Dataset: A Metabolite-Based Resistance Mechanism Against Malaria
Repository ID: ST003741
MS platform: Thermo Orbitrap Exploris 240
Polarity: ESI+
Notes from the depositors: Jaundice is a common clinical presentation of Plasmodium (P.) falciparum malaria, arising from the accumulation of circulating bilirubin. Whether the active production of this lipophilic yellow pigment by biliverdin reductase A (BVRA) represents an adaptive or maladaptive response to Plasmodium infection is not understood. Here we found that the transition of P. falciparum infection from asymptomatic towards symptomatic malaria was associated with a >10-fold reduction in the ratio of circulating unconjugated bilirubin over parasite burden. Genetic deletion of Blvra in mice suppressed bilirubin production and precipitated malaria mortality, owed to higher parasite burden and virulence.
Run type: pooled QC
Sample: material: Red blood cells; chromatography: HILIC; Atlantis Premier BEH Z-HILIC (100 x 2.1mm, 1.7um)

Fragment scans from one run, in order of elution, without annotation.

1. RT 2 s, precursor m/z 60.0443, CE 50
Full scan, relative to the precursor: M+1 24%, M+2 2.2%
m/e | Relative
42.0337 | 15
43.0178 | 369
60.0443 | 999

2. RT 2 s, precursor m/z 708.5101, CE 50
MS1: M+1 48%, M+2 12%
m/e | Relative
91.0547 | 82
110.0816 | 79
194.0011 | 77
251.0468 | 142
327.0766 | 852
383.1404 | 593
439.2050 | 505
495.2650 | 999
551.3265 | 904
574.2250 | 84
607.3915 | 398

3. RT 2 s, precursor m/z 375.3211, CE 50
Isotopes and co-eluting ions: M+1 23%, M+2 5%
m/e | Relative
50.3221 | 942
58.6639 | 777
60.5306 | 855
139.9922 | 777
173.7071 | 839
235.2096 | 999
294.8421 | 875

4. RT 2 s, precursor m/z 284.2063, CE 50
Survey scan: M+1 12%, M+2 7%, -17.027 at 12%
m/e | Relative
123.6160 | 847
153.6166 | 945
207.8886 | 999
226.1707 | 846

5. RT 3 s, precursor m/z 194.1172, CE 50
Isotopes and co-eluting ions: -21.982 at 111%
m/e | Relative
57.0886 | 280
58.0653 | 430
107.0511 | 306
135.0443 | 999
194.1175 | 548

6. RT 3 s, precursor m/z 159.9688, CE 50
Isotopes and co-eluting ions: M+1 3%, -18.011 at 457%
m/e | Relative
49.9116 | 939
55.4184 | 969
91.4684 | 931
113.5177 | 999

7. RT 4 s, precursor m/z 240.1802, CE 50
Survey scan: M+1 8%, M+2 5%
m/e | Relative
58.3504 | 999
113.9211 | 918
159.2542 | 866
214.2023 | 784

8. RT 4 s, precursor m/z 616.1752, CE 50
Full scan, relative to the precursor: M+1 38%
m/e | Relative
243.1001 | 250
497.1450 | 487
498.1483 | 866
527.8660 | 250
557.1631 | 537
616.1744 | 999

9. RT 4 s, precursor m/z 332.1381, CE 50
m/e | Relative
58.0650 | 354
91.0541 | 999
240.2683 | 224

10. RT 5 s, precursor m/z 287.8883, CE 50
m/e | Relative
50.0188 | 825
77.3924 | 774
94.5445 | 822
129.4010 | 776
133.2291 | 756
181.0837 | 999
221.6972 | 819

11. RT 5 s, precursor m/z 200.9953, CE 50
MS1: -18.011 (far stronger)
m/e | Relative
76.2978 | 874
78.7151 | 943
88.3904 | 874
92.7611 | 999
101.3155 | 954
122.1766 | 926

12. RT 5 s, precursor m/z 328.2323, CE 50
m/e | Relative
60.9054 | 751
143.9492 | 698
222.9517 | 733
259.0558 | 999

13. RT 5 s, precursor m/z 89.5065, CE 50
m/e | Relative
44.0494 | 999
65.5177 | 374
67.3858 | 351
72.0807 | 477
85.1405 | 302
85.1477 | 381

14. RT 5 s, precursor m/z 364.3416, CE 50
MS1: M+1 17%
m/e | Relative
73.0885 | 866
79.0120 | 999
82.0059 | 770
344.2814 | 909

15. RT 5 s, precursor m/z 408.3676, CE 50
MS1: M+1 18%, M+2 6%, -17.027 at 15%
m/e | Relative
89.0598 | 999
95.1078 | 759
294.0618 | 867
338.7183 | 962

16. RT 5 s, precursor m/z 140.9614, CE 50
m/e | Relative
52.6140 | 898
55.3019 | 925
67.4771 | 903
95.2102 | 999
123.9865 | 953
130.1657 | 869

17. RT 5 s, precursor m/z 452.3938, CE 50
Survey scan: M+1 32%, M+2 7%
m/e | Relative
57.0700 | 652
89.0597 | 830
117.9130 | 999
179.9962 | 680
182.0550 | 765

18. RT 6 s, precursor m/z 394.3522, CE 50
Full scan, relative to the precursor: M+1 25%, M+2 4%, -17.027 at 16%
m/e | Relative
89.0601 | 483
104.1164 | 339
323.2578 | 834
394.3497 | 999

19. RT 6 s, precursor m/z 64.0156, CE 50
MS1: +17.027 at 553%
m/e | Relative
40.5734 | 906
48.1569 | 999
58.7355 | 994

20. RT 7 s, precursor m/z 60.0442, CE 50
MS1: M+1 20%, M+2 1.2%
m/e | Relative
42.0337 | 12
43.0178 | 367
60.0443 | 999

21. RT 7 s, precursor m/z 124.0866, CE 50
m/e | Relative
116.0041 | 654
124.0868 | 999

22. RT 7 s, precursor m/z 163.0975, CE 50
m/e | Relative
46.4857 | 821
92.5627 | 789
105.8410 | 875
105.8507 | 836
132.0816 | 999

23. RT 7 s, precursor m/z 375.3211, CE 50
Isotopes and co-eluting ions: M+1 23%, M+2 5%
m/e | Relative
71.4885 | 843
164.2261 | 904
291.3804 | 999
373.6104 | 793

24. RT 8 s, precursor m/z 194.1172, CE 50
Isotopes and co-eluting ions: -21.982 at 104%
m/e | Relative
58.0651 | 344
106.0526 | 168
107.0494 | 168
135.0435 | 999
194.1181 | 733

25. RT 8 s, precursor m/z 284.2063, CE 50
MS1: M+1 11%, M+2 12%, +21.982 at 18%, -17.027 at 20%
m/e | Relative
62.8395 | 999
85.0132 | 974
125.3125 | 925
182.6495 | 989
212.7243 | 930

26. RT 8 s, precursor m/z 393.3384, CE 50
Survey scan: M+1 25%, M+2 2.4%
m/e | Relative
71.9540 | 93
78.9981 | 80
250.1599 | 132
251.1662 | 242
322.2531 | 999
348.3556 | 96

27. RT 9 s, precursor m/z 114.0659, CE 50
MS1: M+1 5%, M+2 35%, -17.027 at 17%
m/e | Relative
40.0338 | 134
44.0494 | 967
114.0663 | 999

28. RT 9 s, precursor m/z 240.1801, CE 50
m/e | Relative
67.0963 | 768
74.6057 | 777
89.0598 | 999
116.4217 | 768
139.9777 | 915

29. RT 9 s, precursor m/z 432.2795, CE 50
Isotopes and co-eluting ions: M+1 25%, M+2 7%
m/e | Relative
53.3042 | 900
60.4515 | 956
77.1210 | 926
111.5842 | 999

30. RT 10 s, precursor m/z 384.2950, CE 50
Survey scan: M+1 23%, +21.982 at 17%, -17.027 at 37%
m/e | Relative
59.0492 | 929
59.6426 | 865
61.1005 | 899
61.1831 | 802
86.8297 | 769
94.9221 | 869
99.4906 | 999
341.6342 | 835
361.6251 | 843
364.8647 | 803

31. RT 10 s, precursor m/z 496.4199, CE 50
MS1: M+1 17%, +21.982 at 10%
m/e | Relative
89.0596 | 999
178.8474 | 712
273.1306 | 881
418.1036 | 787

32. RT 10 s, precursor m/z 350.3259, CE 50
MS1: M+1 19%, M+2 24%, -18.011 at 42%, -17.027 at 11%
m/e | Relative
97.2671 | 999
114.0788 | 902
137.1147 | 885
182.8877 | 859

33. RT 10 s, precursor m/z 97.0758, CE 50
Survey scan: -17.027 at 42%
m/e | Relative
43.4460 | 72
97.0759 | 999

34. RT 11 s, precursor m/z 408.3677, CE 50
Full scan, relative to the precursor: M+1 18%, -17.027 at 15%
m/e | Relative
93.5862 | 840
94.4760 | 956
133.4810 | 999
166.2316 | 849
294.4327 | 907

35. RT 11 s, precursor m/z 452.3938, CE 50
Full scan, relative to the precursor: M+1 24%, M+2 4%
m/e | Relative
50.4165 | 852
57.0697 | 923
90.2602 | 999
129.5260 | 895
148.3816 | 762
159.6701 | 919

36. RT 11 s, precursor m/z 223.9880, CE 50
m/e | Relative
66.0749 | 858
96.4681 | 917
107.1488 | 999
120.5264 | 919
153.7766 | 971

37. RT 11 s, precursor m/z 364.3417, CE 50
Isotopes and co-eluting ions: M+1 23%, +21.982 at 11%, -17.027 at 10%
m/e | Relative
50.9150 | 864
62.9435 | 740
92.1043 | 999
116.1383 | 887
143.0926 | 737
185.7844 | 844

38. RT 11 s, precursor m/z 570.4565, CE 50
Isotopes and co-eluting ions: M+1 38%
m/e | Relative
89.0595 | 999
117.9320 | 483
339.1540 | 443
429.1053 | 466

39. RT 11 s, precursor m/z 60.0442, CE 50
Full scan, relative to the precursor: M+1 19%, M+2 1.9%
m/e | Relative
42.0338 | 13
43.0178 | 357
60.0443 | 999

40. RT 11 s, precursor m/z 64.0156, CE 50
m/e | Relative
50.1146 | 999
51.3956 | 879
53.8586 | 881
54.9940 | 840

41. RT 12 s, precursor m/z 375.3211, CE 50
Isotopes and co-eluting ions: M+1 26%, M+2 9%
m/e | Relative
51.8696 | 972
64.8028 | 797
67.0627 | 859
114.2458 | 856
115.7301 | 911
154.7024 | 999

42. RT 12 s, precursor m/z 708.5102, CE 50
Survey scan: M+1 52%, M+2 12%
m/e | Relative
167.9045 | 109
293.1020 | 116
327.0787 | 703
383.1385 | 540
439.2045 | 445
495.2659 | 999
551.3239 | 700
607.3921 | 227

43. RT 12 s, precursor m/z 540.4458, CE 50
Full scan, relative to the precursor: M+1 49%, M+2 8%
m/e | Relative
74.6805 | 605
79.9140 | 747
80.7432 | 684
89.0599 | 999
105.6230 | 655
109.6797 | 665
330.8905 | 643
336.6068 | 639

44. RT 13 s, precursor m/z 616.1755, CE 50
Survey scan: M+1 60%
m/e | Relative
166.8202 | 297
497.1399 | 509
498.1519 | 759
557.1624 | 727
616.1749 | 999

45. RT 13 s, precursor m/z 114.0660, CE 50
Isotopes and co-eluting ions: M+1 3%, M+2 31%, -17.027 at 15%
m/e | Relative
44.0494 | 712
57.0161 | 123
114.0660 | 999

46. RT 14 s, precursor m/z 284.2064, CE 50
m/e | Relative
53.0757 | 999
91.9511 | 847
142.9441 | 878
166.1941 | 885
197.2090 | 883
220.0625 | 817

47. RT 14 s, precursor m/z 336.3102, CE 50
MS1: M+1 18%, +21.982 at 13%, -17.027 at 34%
m/e | Relative
50.4238 | 898
102.3577 | 841
104.3359 | 897
130.3782 | 940
175.7016 | 999
179.1025 | 964

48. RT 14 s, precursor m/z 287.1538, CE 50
m/e | Relative
81.0700 | 216
97.0051 | 347
135.0209 | 174
177.0675 | 663
180.0808 | 999
287.1532 | 154

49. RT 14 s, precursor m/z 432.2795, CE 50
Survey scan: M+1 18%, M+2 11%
m/e | Relative
89.0596 | 999
107.0819 | 797
126.9728 | 860
249.9860 | 916

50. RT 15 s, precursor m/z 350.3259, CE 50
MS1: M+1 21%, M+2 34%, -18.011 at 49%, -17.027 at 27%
m/e | Relative
52.0761 | 945
61.0665 | 926
65.9257 | 839
115.9646 | 999
124.1549 | 992
153.0260 | 814
159.9615 | 848
166.0026 | 827
201.8490 | 834
218.8442 | 819
225.0217 | 813
241.0277 | 824
279.9103 | 849
310.7234 | 895

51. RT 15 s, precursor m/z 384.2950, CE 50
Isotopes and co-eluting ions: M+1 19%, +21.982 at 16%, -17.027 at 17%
m/e | Relative
59.0490 | 999
65.4151 | 671
101.8539 | 599
133.7307 | 617
163.7414 | 725
330.8840 | 645

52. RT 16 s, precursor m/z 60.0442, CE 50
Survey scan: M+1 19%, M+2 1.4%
m/e | Relative
42.0338 | 14
43.0178 | 359
60.0443 | 999

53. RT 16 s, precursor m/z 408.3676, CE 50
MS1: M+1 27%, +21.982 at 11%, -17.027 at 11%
m/e | Relative
55.1408 | 879
83.1673 | 890
87.2902 | 888
94.9474 | 851
144.6161 | 919
162.0103 | 812
168.3035 | 999
180.9909 | 879

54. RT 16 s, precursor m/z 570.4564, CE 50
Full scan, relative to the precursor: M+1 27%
m/e | Relative
79.9243 | 854
89.0600 | 999
91.0895 | 958
119.0972 | 796
137.1089 | 823
274.8735 | 826
337.8101 | 872
350.4092 | 949
441.3091 | 869

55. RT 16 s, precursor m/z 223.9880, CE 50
m/e | Relative
52.6795 | 999
65.1854 | 833
65.8826 | 825
146.3290 | 971

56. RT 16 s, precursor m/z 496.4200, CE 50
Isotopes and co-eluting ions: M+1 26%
m/e | Relative
60.0044 | 720
89.0597 | 999
338.2955 | 779
468.0016 | 681

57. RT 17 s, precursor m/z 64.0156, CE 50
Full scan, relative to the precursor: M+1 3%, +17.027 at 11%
m/e | Relative
45.8647 | 999
55.6521 | 840
56.4209 | 822

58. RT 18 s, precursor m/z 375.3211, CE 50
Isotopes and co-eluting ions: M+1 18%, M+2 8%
m/e | Relative
61.8106 | 745
82.3337 | 823
200.9209 | 999
254.0414 | 804

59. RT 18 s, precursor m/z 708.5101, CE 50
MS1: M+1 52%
m/e | Relative
147.8583 | 120
327.0766 | 724
383.1427 | 451
439.1997 | 573
495.2650 | 999
541.0893 | 158
551.3270 | 775
607.3910 | 376

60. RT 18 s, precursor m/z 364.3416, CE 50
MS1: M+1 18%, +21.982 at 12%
m/e | Relative
74.5854 | 997
243.0113 | 999
